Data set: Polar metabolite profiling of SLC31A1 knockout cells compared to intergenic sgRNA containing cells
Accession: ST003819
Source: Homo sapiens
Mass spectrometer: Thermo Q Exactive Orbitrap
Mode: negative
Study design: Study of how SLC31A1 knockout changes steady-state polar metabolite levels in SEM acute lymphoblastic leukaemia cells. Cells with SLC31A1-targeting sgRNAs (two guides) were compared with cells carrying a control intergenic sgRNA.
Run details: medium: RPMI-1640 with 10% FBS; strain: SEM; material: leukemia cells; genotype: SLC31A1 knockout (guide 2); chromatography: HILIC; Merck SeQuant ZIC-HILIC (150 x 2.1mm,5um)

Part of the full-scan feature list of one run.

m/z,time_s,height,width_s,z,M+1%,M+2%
93.034,453,1.6e5,6,-,-,-
87.885,453,1.6e5,7,-,-,-
173.957,453,1.5e5,8,-,-,-
394.747,453,1.4e5,10,-,-,-
184.979,453,1.2e5,23,-,-,-
215.977,453,1.2e5,37,-,-,-
111.020,453,1.0e5,20,-,-,-
153.947,453,9.9e4,15,-,-,-
184.961,453,9.7e4,8,-,-,-
194.906,454,4.0e5,15,-,-,-
120.999,454,2.4e5,12,-,-,-
395.168,454,2.1e5,12,-,-,-
240.051,454,1.4e5,14,-,-,-
328.068,454,1.4e5,12,-,-,-
124.988,454,1.0e5,29,-,-,-
272.883,454,1.0e5,18,-,-,-
343.967,454,9.5e4,25,-,-,-
136.994,456,3.3e5,46,-,-,-
531.968,456,1.7e5,16,-,-,-
154.005,456,1.6e5,9,-,-,-
235.170,456,1.4e5,74,-,-,-
102.020,456,1.1e5,38,-,-,-
249.042,457,5.0e5,17,-,-,-
185.057,457,4.3e5,10,-,-,-
291.072,457,4.1e5,22,-,-,-
108.003,457,3.2e5,12,-,-,-
265.073,457,2.8e5,6,-,-,-
153.019,457,2.4e5,20,-,-,-
394.756,457,2.3e5,29,-,-,-
212.076,457,1.6e5,13,-,-,-
180.067,458,1.3e6,13,1,10,-
375.074,458,2.2e5,12,-,-,-
419.064,458,2.1e5,9,-,-,-
186.087,458,1.8e5,14,-,-,-
258.062,458,1.6e5,25,-,-,-
248.046,458,1.3e5,9,-,-,-
363.074,458,1.0e5,8,-,-,-
221.047,458,9.5e4,14,-,-,-
277.943,459,1.4e6,5,-,-,-
245.971,459,1.3e6,5,-,-,-
277.037,459,8.4e5,10,-,-,-
189.021,459,4.6e5,8,-,-,-
201.981,459,4.3e5,5,-,-,-
365.975,459,3.7e5,9,-,-,-
275.021,459,3.0e5,15,-,-,-
276.041,459,2.5e5,10,-,-,-
189.091,459,2.0e5,10,-,-,-
260.981,459,1.3e5,12,-,-,-
212.974,459,1.1e5,16,-,-,-
304.981,460,5.1e5,14,-,-,-
105.047,460,3.5e5,9,-,-,-
104.990,460,2.3e5,7,-,-,-
101.004,460,1.9e5,6,-,-,-
254.001,460,1.8e5,9,-,-,-
291.053,460,1.8e5,13,-,-,-
204.088,460,1.7e5,12,-,-,-
218.942,460,1.4e5,8,-,-,-
136.040,460,1.1e5,13,-,-,-
226.036,461,5.1e5,15,1,13,-
214.036,461,4.5e5,16,-,-,-
131.015,461,4.4e5,13,-,-,-
234.992,461,4.0e5,9,-,-,-
278.998,461,2.1e5,12,-,-,-
170.046,461,1.5e5,9,-,-,-
408.956,461,1.2e5,12,-,-,-
287.923,461,1.1e5,39,-,-,-
297.009,462,5.3e5,13,-,-,-
341.018,462,3.5e5,7,-,-,-
214.985,462,1.6e5,80,-,-,-
164.035,462,1.3e5,19,-,-,-
288.967,462,1.2e5,15,-,-,-
96.009,462,1.1e5,30,-,-,-
382.959,462,1.1e5,15,-,-,-
95.014,462,1.0e5,13,-,-,-
203.037,462,1.0e5,15,-,-,-
328.048,462,9.5e4,10,-,-,-
208.993,464,1.5e6,14,-,-,-
72.993,464,3.3e5,16,-,-,-
345.083,464,2.9e5,16,-,-,-
274.037,464,2.3e5,14,-,-,-
296.013,464,2.0e5,13,-,-,-
169.062,464,1.3e5,8,-,-,-
130.014,465,1.2e6,5,-,-,-
494.889,465,7.4e5,9,-,-,-
297.912,465,4.4e5,8,-,-,-
146.975,465,3.7e5,12,-,-,-
215.067,465,2.7e5,12,-,-,-
303.984,465,1.4e5,17,-,-,-
301.085,465,1.1e5,6,-,-,-
286.970,466,1.4e6,17,1,15,-
207.997,466,4.8e5,14,-,-,-
149.045,466,4.3e5,13,-,-,-
285.974,466,3.8e5,15,-,-,-
183.013,466,2.1e5,54,-,-,-
374.986,466,1.5e5,8,-,-,-
186.041,466,1.2e5,35,-,-,-
610.010,466,1.1e5,15,-,-,-
212.056,466,9.6e4,14,-,-,-
272.041,467,1.2e6,13,1,12,-
304.048,467,4.0e5,9,-,-,-
